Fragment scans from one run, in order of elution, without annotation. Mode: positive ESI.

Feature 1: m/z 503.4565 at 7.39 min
below 5%: [95.1015, 97.1157, 110.0746, 194.1250, 303.3176, 319.3015, 361.2765, 402.3784, 403.4053, 412.3637, 428.3471, 433.3866, 486.4669]
5-25%: [124.1289, 365.3311, 366.3413, 431.3780]
above 25% of base peak: [123.1310, 364.3270, 430.3720, 432.3869, 503.4585]

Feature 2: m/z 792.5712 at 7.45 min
below 5%: [91.0708, 95.0986, 105.0859, 107.1007, 117.0843, 131.1000, 171.1269, 186.0883, 267.2755, 310.3146, 339.2941, 342.3174, 354.2818, 355.2893, 356.2992, 385.2744, 386.2870, 654.5516, 655.5627]
5-25%: [125.0128, 185.0877, 341.3122, 649.5193, 650.5258, 651.5386, 652.5410, 653.5508]
above 25% of base peak: [184.0842]

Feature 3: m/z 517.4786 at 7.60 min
below 5%: [95.1010, 177.1019, 238.1972, 358.3188, 376.3265, 379.3400, 380.3550, 418.3985, 443.3691, 447.4115, 500.4523]
5-25%: [378.3457, 442.3729, 445.3878, 515.4603]
above 25% of base peak: [123.1290, 444.3848, 446.4001, 517.4738]

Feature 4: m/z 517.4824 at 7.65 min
below 5%: [95.1005, 109.1107, 110.0715, 124.1332, 138.1082, 140.0777, 168.1109, 196.1373, 238.1889, 376.3266, 380.3578, 416.3953, 426.3957, 443.3792, 448.4525, 500.4514]
5-25%: [378.3410, 379.3383, 442.3669, 445.3885, 447.4013, 515.4651]
above 25% of base peak: [123.1299, 444.3857, 446.4065, 517.4769]

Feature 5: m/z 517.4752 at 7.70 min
below 5%: [95.1016, 110.0754, 121.1106, 125.1446, 164.0810, 166.0931, 182.1226, 236.1774, 252.2043, 306.2887, 376.3254, 379.3508, 381.3623, 388.3148, 418.4112, 442.3747, 443.3688]
5-25%: [378.3359, 380.3566, 447.4005, 515.4570]
above 25% of base peak: [123.1310, 444.3881, 445.3879, 446.4003, 517.4759]

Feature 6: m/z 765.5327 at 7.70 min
below 5%: [86.1132, 91.0686, 105.0849, 109.1173, 119.0977, 121.1120, 131.1000, 166.0812, 186.0894, 239.2464, 282.2841, 294.2882, 314.2758, 386.2837]
5-25%: [95.0981, 125.0145, 185.0875, 313.2794, 339.2927, 341.3100, 354.2859, 385.2729, 624.5117, 625.5129, 626.5180, 627.5339]
above 25% of base peak: [184.0844, 623.5038]

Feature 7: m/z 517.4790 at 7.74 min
below 5%: [95.0977, 125.0867, 149.1488, 210.1584, 238.1997, 301.2952, 416.3913, 442.3726, 443.4019]
5-25%: [124.1379, 168.1091, 376.3249, 378.3403, 379.3405, 380.3559, 447.4059, 515.4647]
above 25% of base peak: [123.1310, 444.3874, 445.3872, 446.4026, 517.4771]

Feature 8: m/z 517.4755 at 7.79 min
below 5%: [154.1006, 166.0999, 381.3888, 448.4239, 514.4644]
5-25%: [124.1316, 196.1428, 266.2205, 376.3249, 380.3618, 416.3894, 418.4134, 419.4123, 426.3790, 442.3632, 447.4095, 502.4535, 515.4576]
above 25% of base peak: [123.1317, 378.3442, 444.3849, 445.3907, 446.4013, 517.4790]

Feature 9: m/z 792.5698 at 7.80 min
below 5%: [91.0719, 95.1011, 105.0827, 107.0992, 109.1168, 119.0987, 121.1180, 131.1013, 133.1129, 186.0918, 267.2787, 308.3007, 310.3151, 311.3262, 341.3129, 354.2881, 385.2777, 386.2920, 387.2918, 654.5503]
5-25%: [125.0150, 185.0882, 649.5190, 650.5238, 651.5362, 652.5406, 653.5497]
above 25% of base peak: [184.0843]

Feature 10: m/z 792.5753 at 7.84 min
below 5%: [104.1224, 117.0828, 119.1035, 129.0824, 131.0956, 157.1122, 185.0837, 186.0891, 267.2762, 311.3232, 339.2886, 342.3196, 355.2864, 356.2932, 552.3451]
5-25%: [91.0681, 95.0983, 125.0148, 310.3195, 341.3119, 354.2807, 649.5204, 650.5261, 652.5397, 653.5446, 654.5572]
above 25% of base peak: [184.0843, 651.5359]

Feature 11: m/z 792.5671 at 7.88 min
below 5%: [91.0686, 93.0826, 105.0831, 115.0687, 117.0829, 119.1001, 131.0962, 186.0881, 267.2737, 310.3159, 311.3134, 339.2904, 385.2790, 387.3002, 647.5021, 655.5563]
5-25%: [95.0980, 125.0115, 185.0856, 341.3117, 354.2831, 649.5168, 650.5216, 652.5420, 653.5529, 654.5552]
above 25% of base peak: [184.0846, 651.5340]

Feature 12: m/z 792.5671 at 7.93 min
below 5%: [86.1170, 95.1024, 107.0958, 109.1189, 117.0850, 119.1033, 129.0818, 131.0950, 133.1152, 143.0963, 145.1139, 186.0892, 308.2993, 339.2945, 356.3041, 648.4960, 650.5227, 654.5494]
5-25%: [125.0141, 185.0889, 341.3126, 354.2799, 385.2697, 649.5227, 652.5381, 653.5575]
above 25% of base peak: [184.0844, 651.5391]

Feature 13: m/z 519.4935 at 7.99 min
below 5%: [95.1016, 182.1365]
5-25%: [96.1077, 124.1304, 309.1577, 380.3534, 381.3719, 418.4120, 445.3919, 448.3996]
above 25% of base peak: [123.1317, 444.3867, 446.4036, 447.3991, 517.4780, 519.4901]

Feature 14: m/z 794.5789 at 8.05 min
below 5%: [91.0706, 105.0807, 109.1173, 120.1071, 124.0274, 131.0942, 132.1008, 133.1129, 145.1184, 155.0990, 201.1775, 267.2696, 339.2939, 341.3054, 356.2906, 385.2804, 386.2762, 650.5240, 792.6062]
5-25%: [125.0157, 185.0832, 310.3162, 354.2911, 652.5468, 653.5530, 654.5532]
above 25% of base peak: [184.0837, 651.5377]

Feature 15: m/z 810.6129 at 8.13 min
5-25%: [125.0132, 185.0873]
above 25% of base peak: [184.0844]

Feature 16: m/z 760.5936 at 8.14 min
below 5%: [86.1071, 105.1199, 496.3389, 504.3558, 623.5107]
5-25%: [125.0132, 185.0865]
above 25% of base peak: [184.0844]

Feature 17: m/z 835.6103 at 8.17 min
below 5%: [86.1122, 104.1219, 186.0892]
5-25%: [125.0128, 185.0869]
above 25% of base peak: [184.0851]

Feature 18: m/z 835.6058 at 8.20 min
below 5%: [86.1124, 98.9973, 104.1200, 186.0887]
5-25%: [125.0134, 185.0873]
above 25% of base peak: [184.0849]

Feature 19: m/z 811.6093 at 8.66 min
below 5%: [86.1125, 98.9982, 166.0746, 186.0849]
5-25%: [125.0127, 185.0848]
above 25% of base peak: [184.0847]

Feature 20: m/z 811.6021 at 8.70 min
below 5%: [104.1201, 163.0213, 186.0901, 302.6689, 524.3722]
5-25%: [125.0130, 185.0867]
above 25% of base peak: [184.0842]

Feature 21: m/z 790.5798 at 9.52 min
below 5%: [86.1137, 166.0695, 186.0880, 480.3420, 481.3465, 550.3311, 649.5292, 651.5369, 652.5349, 653.5460, 790.5815]
5-25%: [125.0131, 185.0875]
above 25% of base peak: [184.0849]

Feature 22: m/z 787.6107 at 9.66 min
below 5%: [86.1108, 104.1216, 186.0881, 649.5223]
5-25%: [125.0131, 185.0868]
above 25% of base peak: [184.0855]

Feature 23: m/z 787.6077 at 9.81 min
below 5%: [104.1222, 186.0878, 649.5193]
5-25%: [125.0135, 185.0866]
above 25% of base peak: [184.0855]

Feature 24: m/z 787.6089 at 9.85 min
below 5%: [104.1220, 186.0874, 647.5074, 649.5218]
5-25%: [125.0133, 185.0870]
above 25% of base peak: [184.0855]

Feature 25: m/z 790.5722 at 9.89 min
below 5%: [91.0702, 93.0832, 95.1000, 131.0957, 186.0889, 265.2598, 308.2982, 339.2937, 341.3103, 354.2830, 385.2755, 550.3309, 647.5122, 650.5256, 652.5381, 653.5522]
5-25%: [125.0138, 185.0872, 649.5231, 651.5381]
above 25% of base peak: [184.0845]

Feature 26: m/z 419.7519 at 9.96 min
5-25%: [116.9981, 133.0075, 181.0347, 189.0139, 196.0421, 199.0167, 235.0367, 236.0447, 251.0479, 259.1027, 280.0946, 290.0281, 290.1584, 308.1163]
above 25% of base peak: [104.1242, 125.0153, 155.0156, 157.0249, 163.0249, 183.0058, 184.0821, 191.0229, 211.0277, 223.0345, 225.0442, 256.0222, 258.0162, 358.1775]

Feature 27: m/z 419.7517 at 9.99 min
5-25%: [107.0038, 185.0215, 190.0293, 191.0386, 193.0165, 208.0432, 211.0365, 295.1304, 299.1526, 314.0374, 331.2262, 370.2371]
above 25% of base peak: [125.0121, 143.0131, 163.0259, 165.0090, 167.0106, 169.0204, 181.0289, 184.0876, 187.0055, 189.0172, 205.0301, 225.0535, 229.0463, 265.0726, 358.1826, 367.1957]

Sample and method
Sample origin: Mus musculus
Acquired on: micrOTOF-Q II
Study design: Hearts of C3H/HeJ mice infected with Trypanosoma cruzi were extracted into aqueous and organic fractions and profiled by LC-MS to study determinants of Chagas disease progression. Samples cover different infection durations and extract types, plus QC, blanks and check mixes.
Preparation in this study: Heart tissue extracted into aqueous and organic phases; analysed by LC-MS on a micrOTOF-Q II.
Sample: material: heart tissue; treatment: infected with Trypanosoma cruzi; extract: organic; strain: C3H/HeJ
Dataset: Determinants of Chagas disease progression
Keywords: Chagas disease, Trypanosoma cruzi, heart, cardiac, GNPS, mouse
Accession: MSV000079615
